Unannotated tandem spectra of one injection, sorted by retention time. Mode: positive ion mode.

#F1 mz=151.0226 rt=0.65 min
big peaks: m/z 68.9812, 110.0083
mid-size peaks: m/z 128.0196, 66.0185, 86.9911, 82.0132, 69.9832, 70.9798, 96.9902
small peaks: m/z 100.0235, 112.0059, 87.9930, 129.0206, 111.0109, 105.0029, 68.0129, 84.0105, 88.9932

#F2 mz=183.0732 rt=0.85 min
big peaks: m/z 69.0339, 85.0270, 83.0500
mid-size peaks: m/z 99.0454, 111.0434, 81.0306, 125.0019, 98.9862, 73.0291, 103.0461
small peaks: m/z 87.0432, 86.0290, 86.0998, 61.0272, 96.0588, 70.0361, 81.0671, 71.0120

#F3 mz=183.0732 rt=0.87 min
big peaks: m/z 69.0336
mid-size peaks: m/z 83.0478, 85.0286, 99.0444, 61.0285, 81.0324, 111.0421, 86.0994, 91.0536, 71.0492, 73.0293, 124.9958
small peaks: m/z 87.0416, 79.0525, 70.0368, 67.0508, 107.0476, 57.0351

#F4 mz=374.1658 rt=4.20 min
big peaks: m/z 137.0603
mid-size peaks: m/z 85.0278, 145.0459, 138.0607
small peaks: m/z 69.0332, 91.0512, 84.0501, 86.0244, 129.0390, 180.0945, 127.0400, 127.0790

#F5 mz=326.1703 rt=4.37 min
big peaks: m/z 85.0286
mid-size peaks: m/z 145.0499, 97.0287, 127.0405, 109.0279, 83.0843, 99.0437, 87.0430, 91.0395
small peaks: m/z 101.0952, 69.0372, 86.0305, 163.0411, 128.0381, 73.0281, 146.0562, 115.0393, 81.0374

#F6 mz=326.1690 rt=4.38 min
big peaks: m/z 85.0284, 145.0485
mid-size peaks: m/z 127.0381, 97.0299, 109.0279, 91.0383, 101.0962, 83.0866
small peaks: m/z 87.0417, 81.0308, 69.0334, 99.0436, 163.0378, 86.0297, 61.0291, 73.0294, 133.1307, 115.0393

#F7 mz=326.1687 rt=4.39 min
big peaks: m/z 85.0282
mid-size peaks: m/z 145.0497, 127.0392, 97.0296, 109.0238, 69.0315, 83.0860, 87.0431, 91.0402, 61.0338, 99.0442
small peaks: m/z 101.0977, 81.0331, 163.0589, 86.0293, 115.0381, 103.0380, 94.0729

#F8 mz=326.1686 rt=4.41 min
big peaks: m/z 85.0277, 145.0500
mid-size peaks: m/z 127.0376, 97.0287, 81.0325, 109.0283, 69.0321, 91.0380
small peaks: m/z 87.0436, 99.0450, 71.0506, 163.0386, 73.0295, 83.0883, 86.0319, 70.0349, 101.0978, 61.0292

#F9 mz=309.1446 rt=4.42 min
big peaks: m/z 85.0277
mid-size peaks: m/z 97.0297, 83.0860, 69.0321, 127.0395, 109.0254, 145.0482, 101.0996, 129.0680, 99.0417
small peaks: m/z 163.0534

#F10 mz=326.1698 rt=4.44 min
big peaks: m/z 85.0285, 145.0481
mid-size peaks: m/z 97.0294, 127.0381, 69.0339, 83.0842, 109.0292, 101.0957, 91.0404, 163.0540
small peaks: m/z 61.0267, 86.0343, 99.0440, 98.0309, 73.0333, 81.0349, 87.0441, 115.0372

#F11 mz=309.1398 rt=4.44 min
big peaks: m/z 85.0276
mid-size peaks: m/z 127.0373, 97.0265, 109.0296, 145.0533, 69.0345, 101.0968, 83.0847, 86.0297
small peaks: m/z 115.0407, 70.0283, 163.0628, 103.0393, 84.0617, 81.0326, 98.0331, 81.0538

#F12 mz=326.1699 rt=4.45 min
big peaks: m/z 85.0281
mid-size peaks: m/z 127.0385, 97.0296, 145.0509, 83.0849, 69.0354, 101.0963
small peaks: m/z 91.0420, 163.0377, 81.0344, 87.0440, 73.0256, 109.0290, 61.0290, 99.0444, 115.0355, 146.0553, 86.0313

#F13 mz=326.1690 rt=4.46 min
big peaks: m/z 85.0286
mid-size peaks: m/z 97.0281, 145.0505, 127.0397, 91.0391, 109.0293, 99.0441, 101.0970, 83.0860
small peaks: m/z 69.0348, 87.0432, 73.0274, 81.0352, 163.0394, 61.0310, 86.0316, 164.0511, 101.0222

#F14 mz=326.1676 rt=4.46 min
big peaks: m/z 85.0283, 145.0490
mid-size peaks: m/z 127.0391, 97.0276, 83.0856, 81.0319, 69.0332, 99.0433, 101.0999
small peaks: m/z 91.0390, 73.0254, 61.0275, 86.0321, 109.0269, 87.0434, 146.0522, 71.0462, 128.0412

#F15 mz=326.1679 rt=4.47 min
big peaks: m/z 85.0284
mid-size peaks: m/z 145.0498, 127.0397, 97.0287, 91.0388, 83.0848, 81.0315, 101.0958
small peaks: m/z 109.0265, 69.0326, 115.0392, 86.0300, 99.0454, 61.0281, 87.0436, 73.0265, 163.0427, 84.0886

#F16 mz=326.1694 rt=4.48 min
big peaks: m/z 85.0282
mid-size peaks: m/z 145.0504, 127.0396, 97.0292, 83.0845, 101.0951, 69.0320, 91.0389, 109.0271, 87.0437, 81.0327
small peaks: m/z 73.0272, 99.0423, 115.0418, 163.0435, 103.0380, 146.0561, 86.0310

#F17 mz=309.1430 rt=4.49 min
big peaks: m/z 85.0279
mid-size peaks: m/z 97.0303, 127.0376, 145.0490, 101.0942, 87.0388, 69.0335, 83.0862
small peaks: m/z 115.0386, 91.0408, 99.0444, 109.0325, 101.0189, 146.0510

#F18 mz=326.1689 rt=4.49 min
big peaks: m/z 85.0277
mid-size peaks: m/z 127.0386, 145.0498, 97.0292, 83.0858, 109.0284
small peaks: m/z 69.0333, 91.0386, 99.0474, 81.0353, 61.0281, 128.0425, 101.0980, 163.0362, 87.0430, 115.0393, 86.0352, 73.0278

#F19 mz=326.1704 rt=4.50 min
big peaks: m/z 85.0281, 145.0479
mid-size peaks: m/z 127.0381, 97.0285, 69.0326, 91.0390, 99.0428, 83.0851, 87.0441, 101.0974, 73.0279
small peaks: m/z 109.0290, 61.0280, 163.0574, 86.0301, 81.0329, 145.0996, 115.0397

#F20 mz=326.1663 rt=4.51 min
big peaks: m/z 85.0281, 145.0503, 127.0388
mid-size peaks: m/z 97.0282, 83.0847, 69.0327, 99.0426, 91.0385, 101.0981, 109.0289, 81.0339
small peaks: m/z 87.0425, 163.0363, 86.0292, 73.0313, 146.0515, 115.0442, 128.0426

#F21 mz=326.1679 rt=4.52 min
big peaks: m/z 85.0277
mid-size peaks: m/z 145.0522, 97.0280, 127.0378, 69.0320, 91.0387
small peaks: m/z 163.0376, 109.0275, 83.0856, 81.0348, 101.1007, 73.0260, 61.0303, 87.0438, 128.0404, 99.0443, 71.0513, 86.0327

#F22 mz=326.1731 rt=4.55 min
big peaks: m/z 85.0278, 145.0506
mid-size peaks: m/z 127.0396, 97.0282, 101.0973, 83.0842, 69.0327, 91.0378, 109.0279
small peaks: m/z 163.0457, 73.0293, 61.0283, 71.0485, 86.0336, 81.0314, 87.0419, 115.0402, 128.0427

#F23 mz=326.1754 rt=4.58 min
big peaks: m/z 85.0285
mid-size peaks: m/z 145.0487, 127.0385, 97.0278, 69.0327, 83.0842, 109.0295, 91.0390
small peaks: m/z 101.0954, 163.0570, 81.0349, 99.0432, 73.0299, 86.0350, 115.0411, 87.0436, 146.0473, 98.0349

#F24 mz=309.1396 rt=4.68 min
big peaks: m/z 85.0281
mid-size peaks: m/z 145.0479, 97.0288, 127.0376, 83.0848, 86.0294, 109.0297
small peaks: m/z 87.0427, 101.1032, 69.0332, 99.0441, 115.0342, 136.0704, 119.0805, 163.0583

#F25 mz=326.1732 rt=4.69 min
big peaks: m/z 85.0290, 97.0288
mid-size peaks: m/z 145.0507, 127.0386, 163.0390, 109.0286, 83.0864, 69.0347, 91.0395, 86.0313
small peaks: m/z 61.0288, 101.0961, 73.0281, 99.0474, 81.0353, 115.0342, 164.0420, 128.0439

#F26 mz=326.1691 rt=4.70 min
big peaks: m/z 85.0280
mid-size peaks: m/z 145.0488, 97.0278, 127.0393, 109.0274, 83.0867, 99.0452
small peaks: m/z 163.0414, 87.0428, 69.0308, 91.0403, 81.0328, 101.0968, 86.0321, 128.0421, 61.0269, 115.0390, 73.0258

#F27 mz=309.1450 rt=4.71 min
big peaks: m/z 85.0282
mid-size peaks: m/z 127.0388, 97.0291, 145.0499, 99.0417, 69.0326, 109.0267, 83.0841
small peaks: m/z 163.0607, 73.0263, 92.0474, 91.0423, 128.0397, 101.0963, 146.0566

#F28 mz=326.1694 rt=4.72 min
big peaks: m/z 85.0277
mid-size peaks: m/z 145.0501, 127.0382, 97.0292, 163.0399, 109.0271, 69.0319, 101.0955, 91.0408
small peaks: m/z 83.0856, 115.0371, 99.0458, 73.0286, 87.0419, 81.0320, 135.0418, 71.0488, 146.0549

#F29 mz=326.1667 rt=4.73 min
big peaks: m/z 85.0281
mid-size peaks: m/z 145.0484, 127.0384, 97.0282, 83.0844, 69.0343, 109.0303, 163.0419
small peaks: m/z 87.0431, 91.0398, 101.0974, 99.0447, 73.0282, 81.0356, 128.0431, 146.0544, 61.0285, 101.0224

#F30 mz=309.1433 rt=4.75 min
big peaks: m/z 85.0290
mid-size peaks: m/z 127.0380, 145.0483, 83.0842, 97.0315, 69.0348, 109.0279, 99.0475, 101.0960
small peaks: m/z 91.0375, 81.0331, 280.1536, 61.0269, 146.0613, 163.0608, 86.0358, 115.0376, 231.0615

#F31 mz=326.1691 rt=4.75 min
big peaks: m/z 85.0283
mid-size peaks: m/z 145.0480, 127.0394, 97.0292, 69.0324, 91.0389, 163.0398, 83.0843, 109.0285
small peaks: m/z 99.0426, 81.0316, 73.0311, 71.0483, 87.0439, 86.0299, 61.0273, 115.0381, 101.0982

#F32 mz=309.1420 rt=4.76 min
big peaks: m/z 85.0289
mid-size peaks: m/z 97.0274, 127.0396, 145.0472, 83.0837, 81.0314, 101.0946, 109.0288, 69.0336
small peaks: m/z 91.0385, 86.0318, 87.0481, 163.0573, 99.0432, 110.0339, 86.0715, 220.1136, 163.0972

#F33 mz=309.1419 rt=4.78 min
big peaks: m/z 85.0277
mid-size peaks: m/z 145.0484, 97.0291, 127.0394, 83.0866, 69.0324, 61.0285, 109.0333
small peaks: m/z 115.0366, 101.0943, 163.0588, 81.0318, 91.0388, 73.0273, 87.0435, 86.0297, 103.0391, 85.0702

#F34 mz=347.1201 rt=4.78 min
big peaks: m/z 69.0695, 113.0225, 97.0658, 85.0288
mid-size peaks: m/z 103.0383, 171.1000, 141.0159, 97.0285, 73.0277, 131.0337, 159.0277, 113.0557, 71.0134, 145.0497
small peaks: m/z 115.0770, 172.0989, 73.0663, 98.0674

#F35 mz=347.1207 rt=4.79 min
big peaks: m/z 69.0691, 113.0231, 171.0994, 73.0264
mid-size peaks: m/z 141.0182, 131.0328, 85.0282, 97.0663, 159.0247, 101.0217, 71.0130, 73.0647, 103.0415, 97.0293
small peaks: m/z 69.0322, 95.0129, 99.0210, 85.0909

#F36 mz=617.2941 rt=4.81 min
big peaks: m/z 163.0592, 145.0497, 309.1548
mid-size peaks: m/z 85.0295, 147.1015, 127.0358, 164.0639, 119.1095
small peaks: m/z 97.0308, 91.0399, 101.0976, 165.1158, 83.0856, 325.1270, 148.1039, 309.2403, 325.1938

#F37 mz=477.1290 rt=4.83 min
big peaks: m/z 163.0387
mid-size peaks: m/z 325.0951, 164.0420, 97.0291, 153.0517, 326.1181
small peaks: m/z 135.0763, 215.0586, 315.1175, 305.1148, 249.2945, 85.0244

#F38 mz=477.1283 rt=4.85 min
big peaks: m/z 163.0393
mid-size peaks: m/z 325.0902, 164.0441, 97.0286
small peaks: m/z 153.0546, 326.0974, 135.0415, 269.0735, 181.0553, 131.0754

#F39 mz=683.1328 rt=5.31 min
big peaks: m/z 331.0824
mid-size peaks: m/z 332.0868
small peaks: m/z 507.1068, 333.0867, 508.1020

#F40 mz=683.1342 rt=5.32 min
big peaks: m/z 331.0811, 683.1393
mid-size peaks: m/z 507.1135, 332.0816, 331.1786
small peaks: m/z 333.0880, 507.2138, 490.0728

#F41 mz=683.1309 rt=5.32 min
big peaks: m/z 331.0832
mid-size peaks: m/z 332.0859, 507.1108
small peaks: m/z 508.1031, 507.2093, 373.1302

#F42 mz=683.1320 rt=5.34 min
big peaks: m/z 331.0788
mid-size peaks: m/z 332.0900, 507.1217
small peaks: m/z 508.1160, 332.2353, 315.0706

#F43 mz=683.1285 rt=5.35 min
big peaks: m/z 331.0826, 683.1357
mid-size peaks: m/z 332.0897
small peaks: m/z 507.1233, 333.0742, 508.1183, 634.3367

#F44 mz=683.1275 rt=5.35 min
big peaks: m/z 331.0811
mid-size peaks: m/z 332.0820, 507.1125
small peaks: m/z 333.0878, 507.2229

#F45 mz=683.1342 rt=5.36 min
big peaks: m/z 331.0814
mid-size peaks: m/z 332.0859, 507.1007
small peaks: m/z 332.1494, 508.1022, 489.1208

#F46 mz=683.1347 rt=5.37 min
big peaks: m/z 331.0810
mid-size peaks: m/z 332.0895, 507.1129
small peaks: m/z 333.0833, 507.0453, 250.7662, 334.0876

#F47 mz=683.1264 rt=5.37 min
big peaks: m/z 331.0833
mid-size peaks: m/z 332.0822, 507.1212
small peaks: m/z 331.2031, 333.0938, 508.1277, 159.0370, 489.0800, 141.0379, 330.7160, 652.2280

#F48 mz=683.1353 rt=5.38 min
big peaks: m/z 331.0816, 683.1437
mid-size peaks: m/z 332.0887, 507.1151
small peaks: m/z 333.0789, 141.0126, 508.1306, 316.0462, 321.1777, 677.4050, 675.5637

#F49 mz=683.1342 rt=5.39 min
big peaks: m/z 331.0794
mid-size peaks: m/z 332.0875, 507.1117
small peaks: m/z 333.0768

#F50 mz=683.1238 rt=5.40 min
big peaks: m/z 331.0794, 332.0871
mid-size peaks: m/z 507.1114
small peaks: m/z 333.0898, 508.1161, 507.2044, 509.1172

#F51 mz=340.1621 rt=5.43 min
big peaks: m/z 287.1269, 269.1191, 243.1014
mid-size peaks: m/z 270.1227, 225.1244, 251.1098, 288.1287, 305.1396, 244.0990, 227.0698, 241.0938, 157.0662, 177.0544, 201.0585, 223.1096
small peaks: m/z 197.0970, 271.1281, 183.0822

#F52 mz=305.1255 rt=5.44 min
big peaks: m/z 269.1175, 243.1023, 287.1258
mid-size peaks: m/z 227.0691, 197.0970, 223.1111, 251.1121, 225.0936, 270.1181, 241.0901, 183.0826, 169.0638, 171.0765, 226.1001, 181.0655, 244.1060, 224.1188, 182.0700

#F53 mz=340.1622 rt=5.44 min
big peaks: m/z 287.1285, 269.1190, 243.1022
mid-size peaks: m/z 270.1196, 251.1118, 305.1415, 288.1380, 241.1181, 244.1033, 225.0838, 223.1116, 225.1266, 227.0731, 242.1375, 252.1156, 183.0819
small peaks: m/z 199.1220, 242.0693

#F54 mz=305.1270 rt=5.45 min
big peaks: m/z 269.1164, 243.1013, 287.1263, 223.1155, 183.0804, 225.0927
mid-size peaks: m/z 251.1049, 197.0949, 227.0722, 244.1013, 241.0802, 181.0623, 241.1178, 270.1186, 157.0640, 252.1103, 195.0817, 201.0574

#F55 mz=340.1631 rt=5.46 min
big peaks: m/z 287.1283, 269.1185, 243.1024, 251.1019
mid-size peaks: m/z 244.1000, 270.1221, 305.1399, 288.1310, 225.1283, 241.0862, 227.0694, 225.0869
small peaks: m/z 252.1022, 159.0733, 183.0740, 184.0819, 227.1790, 169.0921

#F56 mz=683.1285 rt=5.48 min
big peaks: m/z 331.0814, 683.1329
mid-size peaks: m/z 332.0850, 507.1244
small peaks: m/z 333.0898, 373.0859

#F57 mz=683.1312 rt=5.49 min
big peaks: m/z 331.0789
mid-size peaks: m/z 332.0876, 507.1057
small peaks: m/z 508.1078, 333.0791, 325.0798, 456.0993, 637.7138, 305.1692

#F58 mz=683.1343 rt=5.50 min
big peaks: m/z 331.0815, 683.1420
mid-size peaks: m/z 332.0833, 507.1156
small peaks: m/z 508.1018, 333.0661, 331.2834, 159.0288

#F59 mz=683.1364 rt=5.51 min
big peaks: m/z 331.0816
mid-size peaks: m/z 332.0857, 507.1194
small peaks: m/z 508.1151, 333.0866, 332.2850, 159.0582, 201.1787, 468.3437, 141.0175

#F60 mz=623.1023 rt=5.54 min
big peaks: m/z 271.0603
mid-size peaks: m/z 272.0622, 447.0984
small peaks: m/z 480.0700, 317.1001, 325.0898, 580.0944

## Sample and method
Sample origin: Eremophila glabra
Mass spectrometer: micrOTOF-Q II
Phylogenetic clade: h14
Setting: eremean
Material: leaf extract
Study: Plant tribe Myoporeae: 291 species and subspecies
